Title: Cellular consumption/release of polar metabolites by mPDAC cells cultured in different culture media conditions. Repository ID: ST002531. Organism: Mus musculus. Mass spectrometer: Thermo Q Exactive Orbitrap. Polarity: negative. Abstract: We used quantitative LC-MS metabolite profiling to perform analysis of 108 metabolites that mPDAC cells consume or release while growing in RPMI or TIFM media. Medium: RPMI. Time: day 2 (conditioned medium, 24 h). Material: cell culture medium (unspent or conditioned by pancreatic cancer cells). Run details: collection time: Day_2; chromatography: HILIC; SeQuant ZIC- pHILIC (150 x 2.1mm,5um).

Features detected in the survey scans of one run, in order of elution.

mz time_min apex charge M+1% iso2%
488.849 11.56 4.3e4 - - -
310.996 11.56 3.7e4 - - -
319.974 11.56 3.6e4 - - -
428.881 11.56 3.1e4 - - -
454.817 11.56 2.8e4 - - -
103.016 11.56 2.2e4 - - -
241.003 11.58 1.2e5 - - -
374.850 11.58 1.1e5 - - -
355.013 11.58 9.2e4 - - -
336.890 11.58 5.3e4 - - -
398.948 11.58 4.7e4 - - -
283.032 11.58 4.2e4 - - -
396.959 11.58 4.0e4 - - -
470.838 11.58 3.9e4 - - -
159.508 11.58 3.5e4 - - -
285.021 11.58 3.3e4 - - -
362.999 11.58 2.7e4 - - -
396.995 11.58 2.7e4 - - -
662.402 11.58 2.5e4 - - -
176.897 11.58 2.1e4 - - -
392.860 11.60 1.2e5 1 17 -
315.882 11.60 7.3e4 - - -
296.059 11.60 6.1e4 - - -
368.915 11.60 5.4e4 - - -
296.872 11.60 5.1e4 - - -
159.451 11.60 2.0e4 - - -
361.010 11.62 4.6e4 - - -
317.985 11.62 3.6e4 - - -
335.104 11.62 3.3e4 - - -
434.817 11.62 2.8e4 - - -
160.951 11.62 2.6e4 - - -
260.912 11.62 2.3e4 - - -
178.895 11.62 2.2e4 - - -
123.990 11.62 1.9e4 - - -
316.879 11.64 4.5e4 - - -
94.984 11.64 4.2e4 - - -
94.994 11.64 3.5e4 - - -
452.828 11.64 2.8e4 - - -
198.994 11.64 2.4e4 - - -
133.993 11.64 2.3e4 - - -
375.849 11.64 2.0e4 - - -
159.031 11.64 2.0e4 - - -
133.698 11.64 1.9e4 - - -
651.076 11.64 1.9e4 - - -
130.052 11.66 1.2e5 - - -
433.138 11.66 9.3e4 - - -
173.106 11.66 5.2e4 - - -
629.094 11.66 2.4e4 - - -
531.114 11.68 4.8e4 - - -
412.028 11.68 4.2e4 - - -
391.871 11.68 3.1e4 - - -
174.940 11.68 2.4e4 - - -
255.094 11.68 2.4e4 - - -
163.026 11.68 2.4e4 - - -
662.391 11.68 2.0e4 - - -
129.020 11.70 5.9e4 - - -
245.127 11.70 4.9e4 - - -
278.923 11.70 4.3e4 - - -
455.120 11.70 4.2e4 - - -
553.096 11.70 2.8e4 - - -
553.805 11.70 2.7e4 - - -
477.102 11.70 2.5e4 - - -
142.982 11.70 2.3e4 - - -
523.381 11.70 2.2e4 - - -
176.945 11.72 7.1e4 - - -
580.103 11.72 6.9e4 - - -
140.073 11.72 2.5e4 - - -
349.915 11.74 1.7e5 - - -
76.971 11.74 1.6e5 - - -
390.872 11.74 1.3e5 - - -
175.948 11.74 1.1e5 - - -
638.022 11.74 3.1e4 - - -
87.046 11.74 2.9e4 - - -
78.958 11.76 2.8e4 - - -
137.987 11.76 2.7e4 - - -
166.027 11.76 2.1e4 - - -
192.025 11.76 1.9e4 - - -
152.988 11.78 2.2e5 - - -
271.936 11.78 5.5e4 - - -
372.861 11.78 3.3e4 - - -
506.867 11.78 2.5e4 - - -
338.890 11.78 2.2e4 - - -
189.053 11.78 2.2e4 - - -
504.871 11.80 1.2e5 - - -
195.074 11.80 5.1e4 - - -
294.883 11.80 4.7e4 - - -
240.007 11.80 4.0e4 - - -
91.031 11.80 3.1e4 - - -
434.879 11.80 3.1e4 - - -
262.965 11.80 2.5e4 - - -
186.986 11.80 2.4e4 - - -
357.142 11.80 2.2e4 - - -
316.889 11.80 2.1e4 - - -
512.856 11.80 2.0e4 - - -
254.923 11.82 1.6e5 - - -
313.893 11.82 9.1e4 - - -
236.931 11.82 2.9e4 - - -
487.859 11.82 2.4e4 - - -
327.073 11.82 2.2e4 - - -
606.228 11.82 2.2e4 - - -
468.849 11.82 2.2e4 - - -
380.872 11.82 2.1e4 - - -
265.975 11.84 8.5e4 - - -
582.849 11.84 3.3e4 - - -
273.885 11.84 2.6e4 - - -
662.407 11.84 2.0e4 - - -
329.142 11.86 8.8e4 - - -
356.901 11.86 5.9e4 - - -
444.904 11.86 2.2e4 - - -
350.912 11.88 9.6e4 - - -
486.860 11.88 8.1e4 - - -
236.912 11.88 4.7e4 - - -
176.953 11.88 3.5e4 - - -
410.881 11.88 2.8e4 - - -
174.940 11.88 2.4e4 - - -
553.765 11.88 2.2e4 - - -
265.150 11.88 2.1e4 - - -
314.123 11.88 2.1e4 - - -
396.074 11.90 8.8e4 - - -
235.915 11.90 6.0e4 - - -
236.990 11.90 5.6e4 - - -
474.051 11.90 4.8e4 - - -
505.870 11.90 3.5e4 - - -
184.063 11.90 3.0e4 - - -
260.894 11.90 3.0e4 - - -
112.041 11.90 2.0e4 - - -
334.994 11.90 1.9e4 - - -
178.052 11.92 2.1e5 - - -
184.987 11.92 1.4e5 - - -
298.096 11.92 8.3e4 - - -
136.042 11.92 4.7e4 - - -
325.187 11.92 3.9e4 - - -
152.004 11.92 2.7e4 - - -
552.028 11.92 1.9e4 - - -
76.971 11.94 1.9e5 - - -
78.960 11.94 1.5e5 - - -
180.054 11.94 1.2e5 - - -
314.890 11.94 5.4e4 - - -
167.999 11.94 3.6e4 - - -
116.036 11.94 3.1e4 - - -
141.020 11.94 2.1e4 - - -
135.046 11.94 2.0e4 - - -
158.953 11.94 1.9e4 - - -
132.031 11.96 2.2e5 - - -
425.084 11.96 1.7e5 1 16 10
156.983 11.96 1.2e5 - - -
94.978 11.96 5.6e4 - - -
265.045 11.96 5.2e4 - - -
272.934 11.96 3.7e4 - - -
229.954 11.96 2.8e4 - - -
312.939 11.96 2.5e4 - - -
253.886 11.96 2.2e4 - - -
369.950 11.96 2.2e4 - - -
291.972 11.96 2.1e4 - - -
234.961 11.98 4.2e4 - - -
361.964 11.98 3.1e4 - - -
210.902 11.98 1.9e4 - - -
158.945 12.00 7.1e4 - - -
137.942 12.00 7.1e4 - - -
343.953 12.00 4.5e4 - - -
307.119 12.00 3.0e4 - - -
499.153 12.00 2.9e4 - - -
227.131 12.00 2.1e4 - - -
386.147 12.02 2.8e4 - - -
294.908 12.02 2.0e4 - - -
423.934 12.02 1.9e4 - - -
340.943 12.04 2.5e4 - - -
339.036 12.04 2.1e4 - - -
865.188 12.04 2.1e4 - - -
115.921 12.04 1.9e4 - - -
233.976 12.04 1.9e4 - - -
76.971 12.06 2.0e5 - - -
170.998 12.06 1.9e5 - - -
311.171 12.06 3.9e4 - - -
368.062 12.06 2.5e4 - - -
134.866 12.06 1.9e4 - - -
614.104 12.08 4.0e4 - - -
277.966 12.08 3.9e4 - - -
159.510 12.08 3.5e4 - - -
154.063 12.08 3.0e4 - - -
192.913 12.08 2.9e4 - - -
538.113 12.08 2.6e4 - - -
367.031 12.08 2.4e4 - - -
127.949 12.08 2.1e4 - - -
213.987 12.10 5.8e4 - - -
692.083 12.10 3.1e4 1 57 -
332.910 12.10 1.9e4 - - -
276.105 12.12 1.0e5 - - -
219.564 12.12 9.7e4 - - -
167.015 12.12 3.4e4 - - -
485.138 12.12 3.0e4 - - -
221.033 12.14 1.3e5 - - -
195.907 12.14 7.7e4 - - -
350.097 12.14 5.8e4 - - -
467.145 12.14 2.3e4 - - -
122.010 12.17 2.9e4 - - -
199.956 12.17 2.6e4 - - -
118.999 12.17 2.5e4 - - -
132.869 12.17 2.5e4 - - -
189.079 12.17 2.1e4 - - -
135.031 12.17 2.0e4 - - -
78.960 12.19 9.7e4 - - -
362.061 12.19 3.0e4 - - -
137.987 12.19 2.2e4 - - -
231.943 12.21 9.8e4 - - -
332.862 12.21 4.8e4 - - -
149.010 12.21 3.8e4 - - -
412.095 12.21 2.8e4 - - -
865.173 12.21 2.0e4 - - -
135.946 12.23 1.6e5 - - -
190.037 12.23 2.1e4 - - -
96.978 12.25 2.1e5 - - -
131.047 12.25 3.9e4 - - -
127.012 12.25 3.2e4 - - -
164.037 12.25 2.1e4 - - -
255.884 12.27 2.6e4 - - -
396.868 12.27 2.3e4 - - -
275.937 12.27 2.0e4 - - -
210.933 12.29 1.7e5 - - -
307.154 12.29 7.3e4 - - -
334.993 12.29 2.4e4 - - -
172.967 12.29 2.3e4 - - -
784.749 12.29 2.1e4 - - -
137.987 12.29 2.0e4 - - -
211.933 12.29 2.0e4 - - -
298.120 12.31 8.2e4 - - -
224.918 12.31 5.5e4 - - -
220.938 12.31 2.5e4 - - -
214.941 12.31 2.1e4 - - -
264.910 12.33 2.6e4 - - -
212.061 12.35 1.6e5 - - -
78.919 12.35 5.3e4 - - -
236.955 12.35 2.9e4 - - -
125.901 12.35 2.0e4 - - -
254.884 12.37 1.9e5 - - -
411.093 12.37 1.4e5 - - -
80.917 12.37 5.8e4 - - -
310.011 12.37 3.0e4 - - -
638.030 12.37 2.9e4 - - -
302.003 12.37 2.7e4 - - -
168.983 12.37 2.7e4 - - -
237.952 12.37 2.2e4 - - -
143.072 12.37 2.1e4 - - -
166.977 12.39 2.0e5 - - -
252.886 12.39 1.8e5 - - -
147.041 12.39 8.2e4 - - -
169.987 12.39 7.6e4 - - -
244.954 12.39 5.7e4 - - -
209.936 12.39 4.6e4 - - -
188.094 12.39 4.5e4 - - -
255.094 12.39 4.4e4 - - -
200.970 12.39 3.6e4 - - -
159.511 12.39 3.5e4 - - -
322.932 12.39 3.2e4 - - -
203.058 12.39 2.8e4 - - -
320.898 12.39 2.5e4 - - -
274.883 12.39 2.3e4 - - -
133.925 12.39 2.1e4 - - -
240.075 12.41 1.0e5 - - -
340.943 12.41 2.6e4 - - -
299.112 12.41 2.6e4 - - -
103.016 12.41 2.5e4 - - -
865.189 12.41 2.1e4 - - -
314.603 12.41 2.1e4 - - -
370.872 12.43 9.2e4 - - -
243.049 12.43 7.8e4 - - -
630.214 12.43 3.6e4 - - -
253.078 12.43 2.8e4 - - -
489.070 12.43 2.4e4 - - -
492.857 12.43 2.2e4 - - -
171.068 12.43 2.1e4 - - -
315.105 12.45 1.5e5 - - -
353.152 12.45 1.1e5 - - -
288.013 12.45 3.0e4 - - -
633.215 12.45 2.6e4 - - -
157.052 12.45 2.2e4 - - -
184.038 12.45 2.2e4 - - -
466.872 12.45 1.9e4 - - -
285.124 12.47 1.0e5 - - -
653.200 12.47 4.7e4 - - -
358.883 12.47 2.1e4 - - -
235.956 12.49 2.2e5 - - -
292.894 12.49 1.0e5 - - -
313.934 12.49 6.1e4 - - -
371.872 12.49 2.9e4 - - -
136.938 12.49 2.7e4 - - -
242.105 12.49 2.1e4 - - -
139.977 12.49 1.9e4 - - -
523.379 12.49 1.9e4 - - -
96.978 12.51 2.3e5 - - -
227.080 12.51 2.0e5 - - -
340.934 12.51 8.5e4 - - -
286.914 12.51 8.4e4 - - -
312.902 12.51 4.6e4 - - -
290.959 12.51 3.4e4 - - -
293.893 12.51 2.8e4 - - -
114.021 12.51 2.2e4 - - -
415.879 12.51 2.0e4 - - -
262.955 12.53 2.1e5 - - -
90.995 12.53 1.3e5 - - -
264.962 12.53 8.6e4 - - -
311.904 12.53 7.3e4 - - -
366.930 12.53 4.4e4 - - -
456.087 12.53 3.1e4 - - -
342.940 12.53 2.8e4 - - -
667.893 12.53 2.6e4 2 81 -
124.003 12.53 2.2e4 - - -
294.907 12.53 2.2e4 - - -
170.084 12.53 2.0e4 - - -
96.961 12.55 1.9e5 - - -
352.113 12.55 1.8e5 - - -
288.952 12.55 9.6e4 - - -
233.926 12.55 8.8e4 - - -
484.883 12.55 6.6e4 1 27 -
234.923 12.55 6.1e4 - - -
330.864 12.55 4.0e4 - - -
288.911 12.55 4.0e4 - - -
189.042 12.55 3.7e4 - - -
155.948 12.55 3.2e4 - - -
196.905 12.55 3.2e4 - - -
261.075 12.55 2.2e4 - - -
134.974 12.55 2.1e4 - - -
270.105 12.57 1.9e5 - - -
247.059 12.57 6.6e4 - - -
414.879 12.57 5.8e4 - - -
94.993 12.57 5.8e4 - - -
156.945 12.57 3.6e4 - - -
423.972 12.57 2.8e4 - - -
140.073 12.57 2.3e4 - - -
328.928 12.57 2.1e4 - - -
372.869 12.57 2.0e4 - - -
255.086 12.59 1.0e5 - - -
336.901 12.59 9.9e4 1 28 -
115.005 12.59 3.8e4 - - -
474.846 12.59 3.4e4 - - -
287.956 12.59 3.2e4 - - -
562.862 12.59 2.8e4 - - -
272.885 12.61 1.3e5 - - -
406.906 12.61 9.8e4 1 27 -
158.011 12.61 6.4e4 - - -
210.974 12.61 5.9e4 - - -
142.982 12.61 5.0e4 - - -
350.864 12.61 4.4e4 - - -
229.966 12.61 3.8e4 - - -
335.905 12.61 2.8e4 - - -
534.064 12.61 2.7e4 - - -
351.109 12.61 1.9e4 - - -
137.988 12.63 1.9e4 - - -
216.983 12.67 1.9e5 1 13 -
426.883 12.67 9.4e4 - - -
94.993 12.67 6.3e4 - - -
90.019 12.67 3.7e4 - - -
115.921 12.67 2.6e4 - - -
330.895 12.69 1.4e5 1 21 14
96.957 12.69 5.5e4 - - -
172.972 12.69 4.0e4 - - -
96.964 12.69 3.3e4 - - -
141.020 12.69 2.5e4 - - -
163.989 12.69 2.3e4 - - -
98.957 12.71 2.1e5 - - -
253.916 12.71 9.4e4 - - -
254.913 12.71 8.4e4 - - -
272.916 12.71 7.5e4 - - -
175.938 12.71 6.9e4 - - -
218.946 12.71 4.4e4 - - -
97.960 12.71 4.2e4 - - -
104.004 12.71 3.5e4 - - -
408.873 12.71 2.6e4 - - -
143.109 12.71 2.6e4 - - -
336.872 12.71 2.1e4 - - -
196.925 12.73 2.3e5 - - -
216.911 12.73 2.0e5 - - -
176.935 12.73 8.9e4 - - -
85.030 12.73 8.7e4 - - -
191.049 12.73 5.5e4 - - -
374.902 12.73 5.3e4 - - -
192.949 12.73 5.1e4 - - -
424.008 12.73 4.5e4 - - -
196.933 12.73 4.3e4 - - -
254.906 12.73 3.3e4 - - -
350.360 12.73 2.9e4 - - -
452.880 12.73 2.9e4 - - -
528.929 12.73 2.9e4 - - -
103.005 12.73 2.7e4 - - -
130.024 12.73 2.6e4 - - -
107.935 12.73 2.3e4 - - -
165.601 12.73 2.0e4 - - -
469.735 12.73 1.9e4 - - -
105.003 12.73 1.9e4 - - -
288.989 12.75 1.9e5 - - -
138.972 12.75 1.8e5 - - -
377.998 12.75 1.5e5 - - -
300.020 12.75 1.3e5 - - -
450.952 12.75 1.3e5 1 24 -
197.034 12.75 1.1e5 - - -
158.936 12.75 7.1e4 - - -
216.921 12.75 4.3e4 - - -
449.955 12.75 4.2e4 - - -
112.013 12.75 3.6e4 - - -
260.875 12.75 3.5e4 - - -
